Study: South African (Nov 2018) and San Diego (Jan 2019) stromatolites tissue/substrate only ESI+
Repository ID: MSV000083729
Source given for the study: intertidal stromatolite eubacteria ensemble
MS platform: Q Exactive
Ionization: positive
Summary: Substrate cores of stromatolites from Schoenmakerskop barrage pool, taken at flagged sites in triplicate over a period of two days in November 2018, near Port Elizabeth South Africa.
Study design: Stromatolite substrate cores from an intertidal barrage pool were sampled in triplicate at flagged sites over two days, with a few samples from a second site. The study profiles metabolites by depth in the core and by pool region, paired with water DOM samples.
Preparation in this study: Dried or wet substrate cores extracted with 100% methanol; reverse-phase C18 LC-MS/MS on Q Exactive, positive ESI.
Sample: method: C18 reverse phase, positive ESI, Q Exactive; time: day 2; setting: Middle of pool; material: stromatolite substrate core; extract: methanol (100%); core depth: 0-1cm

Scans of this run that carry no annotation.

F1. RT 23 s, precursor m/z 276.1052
INTENSE:
200.0850, 138.0549, 276.1021
MODERATE:
244.0750, 141.0116, 173.0202, 232.0933, 125.0168, 126.0549, 144.0655
FAINT:
202.1002, 185.0984

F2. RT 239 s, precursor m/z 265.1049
INTENSE:
265.1046
MODERATE:
140.1067, 155.1301, 229.1228
FAINT:
128.9534, 259.7467, 193.0838, 111.1093, 242.1467, 113.1416, 118.9792

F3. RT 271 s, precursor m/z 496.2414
INTENSE:
435.1883, 496.2412, 167.9797
MODERATE:
124.9377

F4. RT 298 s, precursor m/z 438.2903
INTENSE:
156.0325, 138.0219, 266.2846
MODERATE:
284.2942, 420.2840

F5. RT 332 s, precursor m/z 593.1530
INTENSE:
546.1569
MODERATE:
547.1639, 545.1486, 529.1548
FAINT:
517.1552

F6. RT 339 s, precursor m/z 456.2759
INTENSE:
456.2797, 196.0974
MODERATE:
197.0825, 168.1020, 151.0754, 123.0802, 155.1064, 99.0802
FAINT:
194.0803, 195.0831, 169.0856, 95.0857, 196.0689, 167.0896, 166.0861, 140.1067, 249.1306, 267.1415, 397.9865, 87.9959

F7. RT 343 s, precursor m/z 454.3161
INTENSE:
194.0811, 166.0862
MODERATE:
149.0597, 195.0651, 99.0804, 212.0916, 227.0915, 181.0859, 199.0963, 121.0647, 167.0703
FAINT:
422.2894, 123.0804, 153.0910, 93.0699

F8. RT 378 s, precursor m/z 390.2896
INTENSE:
197.0806, 229.1070, 151.0752, 155.1065, 169.0858, 123.0804, 141.0909, 201.1119
MODERATE:
95.0854, 183.1015, 243.1225, 215.1278, 187.0968
FAINT:
107.0854, 165.0906, 99.0440

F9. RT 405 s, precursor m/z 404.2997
INTENSE:
141.0545, 215.1280
MODERATE:
113.0595

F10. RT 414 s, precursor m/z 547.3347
INTENSE:
269.0364, 111.0440, 194.9996, 251.0265
MODERATE:
547.3343

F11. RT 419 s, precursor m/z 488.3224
INTENSE:
183.0652, 165.0546, 137.0597
MODERATE:
299.1490, 85.0286, 239.1285, 99.0441, 155.1065, 119.0491

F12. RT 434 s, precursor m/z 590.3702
INTENSE:
590.3658, 234.1492
MODERATE:
530.3441, 280.1551, 207.1381, 291.1603, 478.2435, 418.2226, 262.1423, 231.1373, 449.2888, 259.1346
FAINT:
322.6947, 351.1822, 444.3332, 163.9101, 154.0148, 180.8954

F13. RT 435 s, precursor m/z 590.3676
INTENSE:
590.3665
MODERATE:
234.1488, 530.3408, 280.1549, 207.1385, 262.1428, 418.2190
FAINT:
478.2428, 259.1307, 119.0149, 348.9576

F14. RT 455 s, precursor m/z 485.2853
INTENSE:
485.2850, 373.1596
MODERATE:
243.0239, 261.0348
FAINT:
355.1493, 199.0339, 76.0507

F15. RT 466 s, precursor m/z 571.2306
INTENSE:
571.2333
MODERATE:
498.2008, 489.3210, 553.2206, 527.2458
FAINT:
509.2326, 483.1833, 445.3300, 229.0488, 318.1017, 104.9921, 432.4041, 297.1438

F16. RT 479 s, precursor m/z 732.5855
INTENSE:
645.5055, 732.5894, 184.0737, 658.5384
MODERATE:
446.3853, 391.2821, 113.0600, 185.0767, 389.2660, 645.6140
FAINT:
85.0285, 86.0966

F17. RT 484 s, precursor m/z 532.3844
INTENSE:
213.0757, 269.1383
MODERATE:
167.0703, 139.0754, 185.0811, 123.0802, 195.0651, 169.0858, 343.2117

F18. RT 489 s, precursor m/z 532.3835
INTENSE:
213.0757
MODERATE:
269.1381, 195.0653, 167.0701, 139.0755, 149.0596, 185.0805

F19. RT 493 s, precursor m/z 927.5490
INTENSE:
571.2186
MODERATE:
589.2307, 631.2403, 649.2476

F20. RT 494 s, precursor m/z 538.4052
INTENSE:
180.0655, 181.0494, 198.0762, 152.0706
MODERATE:
109.0648, 199.0595, 99.0802, 310.2003, 408.2745
FAINT:
296.1489

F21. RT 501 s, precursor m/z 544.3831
INTENSE:
225.0757, 281.1382, 197.0807
MODERATE:
207.0650, 179.0701, 151.0753
FAINT:
355.2124

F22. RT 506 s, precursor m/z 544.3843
INTENSE:
225.0758, 207.0652, 161.0597, 179.0702
MODERATE:
281.1384, 189.0545, 133.0647, 183.0652, 263.1278, 197.0807, 355.2114
FAINT:
151.0755

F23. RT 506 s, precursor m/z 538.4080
INTENSE:
180.0655, 198.0760, 152.0706, 181.0495
MODERATE:
99.0806, 109.0646, 199.0598, 408.2750
FAINT:
310.2014, 296.1494

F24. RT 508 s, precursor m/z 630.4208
INTENSE:
269.1018, 251.0913, 233.0806, 325.1645, 205.0858
MODERATE:
187.0751, 223.0972, 215.0699, 159.0809, 381.2281, 209.0809
FAINT:
189.0914, 177.0911

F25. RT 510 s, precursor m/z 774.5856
INTENSE:
653.5114, 140.0682, 774.5834, 184.0730, 687.5134, 417.2975
MODERATE:
712.5815, 389.2660, 657.5135, 349.2741, 247.1526, 350.3831, 310.2640, 369.2445, 431.4593, 446.0063
FAINT:
97.9745

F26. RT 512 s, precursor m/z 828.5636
INTENSE:
184.0733
MODERATE:
86.0965, 146.9815, 645.4823, 769.4809
FAINT:
124.9999

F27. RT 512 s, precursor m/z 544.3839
INTENSE:
225.0758, 207.0651, 281.1384, 179.0702
MODERATE:
161.0596, 183.0651, 133.0647, 189.0544, 197.0809, 299.1494
FAINT:
263.1280, 151.0757, 181.0860, 355.2115

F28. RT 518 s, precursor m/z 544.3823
INTENSE:
183.0651, 165.0546, 137.0596
MODERATE:
225.0760, 243.0863, 281.1383, 207.0654, 85.0283, 147.0441
FAINT:
201.0753, 121.0647, 119.0491

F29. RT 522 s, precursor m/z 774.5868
INTENSE:
653.5107, 140.0680, 774.5852, 184.0729, 687.5177
MODERATE:
417.2974, 712.5850, 657.5057, 91.8701, 236.1478, 465.2132, 337.1695
FAINT:
196.2092, 160.8519

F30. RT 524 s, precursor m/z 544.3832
INTENSE:
183.0652, 165.0546, 137.0597
MODERATE:
147.0442, 243.0861, 91.0542
FAINT:
119.0490, 225.0759, 93.0700
